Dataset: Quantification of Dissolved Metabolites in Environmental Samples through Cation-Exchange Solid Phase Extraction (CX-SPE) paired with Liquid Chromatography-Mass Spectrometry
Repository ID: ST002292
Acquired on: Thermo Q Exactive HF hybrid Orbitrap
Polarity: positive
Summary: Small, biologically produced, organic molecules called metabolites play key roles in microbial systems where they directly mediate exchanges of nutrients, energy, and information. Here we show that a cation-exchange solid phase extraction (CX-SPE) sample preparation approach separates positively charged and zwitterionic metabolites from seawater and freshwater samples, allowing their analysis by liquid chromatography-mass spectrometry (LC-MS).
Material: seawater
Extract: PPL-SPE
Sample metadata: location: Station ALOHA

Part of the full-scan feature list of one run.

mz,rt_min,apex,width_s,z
316.321,1.32,2.0e4,11,-
294.134,1.32,1.7e4,8,-
134.097,1.34,3.4e4,12,-
411.261,1.34,2.6e4,75,-
140.144,1.34,2.3e4,14,-
82.049,1.34,2.2e4,9,-
180.113,1.34,2.2e4,40,-
246.134,1.34,1.9e4,35,-
369.135,1.34,1.8e4,11,-
106.053,1.37,1.0e5,489,-
370.962,1.37,5.8e4,84,-
126.078,1.37,3.8e4,30,-
702.213,1.37,2.2e4,4,-
432.388,1.37,1.8e4,26,-
717.128,1.37,1.7e4,12,-
681.483,1.37,1.7e4,9,-
103.087,1.38,1.2e5,4,-
554.176,1.38,4.5e4,6,1
628.195,1.38,4.0e4,6,-
536.166,1.38,3.1e4,22,-
318.301,1.38,2.2e4,77,-
113.046,1.38,2.1e4,21,-
398.994,1.38,2.0e4,12,-
164.093,1.38,1.9e4,8,-
217.107,1.38,1.8e4,17,-
163.123,1.38,1.8e4,21,-
124.041,1.38,1.7e4,17,-
227.212,1.40,9.6e4,123,-
299.161,1.40,4.1e4,8,-
223.064,1.40,2.8e4,7,-
335.978,1.40,1.9e4,6,-
212.900,1.42,2.4e4,37,-
352.321,1.42,1.9e4,15,-
179.064,1.42,1.7e4,14,-
236.165,1.43,2.2e4,6,-
149.060,1.46,2.0e4,53,-
415.211,1.48,1.3e5,39,1
460.271,1.48,1.2e5,31,1
393.286,1.48,3.2e4,9,-
121.076,1.48,2.0e4,14,-
145.097,1.48,1.8e4,18,-
269.174,1.49,1.3e5,13,-
255.159,1.49,1.2e5,8,-
432.238,1.49,1.2e5,19,1
313.212,1.49,3.5e4,6,-
314.233,1.49,3.1e4,9,-
276.145,1.49,2.6e4,8,-
435.214,1.49,2.4e4,5,-
300.217,1.51,1.0e5,7,-
272.186,1.51,7.6e4,10,-
368.264,1.51,3.6e4,7,-
200.201,1.53,1.4e5,13,-
98.985,1.53,7.0e4,13,-
247.165,1.53,3.0e4,12,-
466.208,1.53,2.4e4,5,-
253.122,1.54,9.7e4,11,-
310.222,1.54,6.7e4,12,-
384.296,1.54,5.9e4,10,-
438.179,1.54,3.0e4,87,-
562.343,1.54,2.7e4,7,-
308.207,1.54,2.7e4,5,-
293.196,1.56,1.1e5,11,-
205.144,1.56,1.1e5,10,-
199.170,1.56,1.0e5,11,-
518.317,1.56,6.1e4,13,-
222.170,1.56,4.9e4,7,-
340.197,1.56,3.9e4,8,-
569.313,1.56,3.2e4,6,-
239.164,1.56,2.5e4,7,-
195.138,1.57,1.4e5,12,-
213.149,1.57,1.0e5,11,-
209.154,1.57,9.8e4,27,-
474.291,1.57,9.0e4,17,-
252.144,1.57,8.2e4,8,-
702.358,1.57,5.1e4,9,-
388.254,1.57,3.4e4,5,-
438.249,1.57,3.3e4,8,-
202.180,1.59,6.1e4,9,-
258.206,1.59,4.6e4,9,-
153.127,1.59,4.6e4,7,-
177.128,1.59,4.5e4,12,-
216.159,1.61,1.1e5,10,-
218.139,1.61,9.7e4,10,-
235.154,1.61,8.4e4,9,-
658.332,1.61,8.0e4,12,-
172.170,1.61,7.7e4,12,-
191.164,1.61,6.6e4,9,-
201.112,1.61,6.5e4,11,-
271.202,1.61,5.1e4,8,-
137.060,1.61,4.6e4,5,-
145.101,1.61,4.1e4,6,-
155.107,1.61,3.7e4,4,-
188.165,1.61,3.7e4,4,-
364.212,1.61,3.2e4,11,-
202.144,1.62,1.4e5,8,-
101.060,1.62,1.3e5,13,-
163.075,1.62,1.2e5,15,-
326.254,1.62,1.1e5,11,-
430.265,1.62,1.1e5,12,-
121.101,1.62,9.9e4,20,-
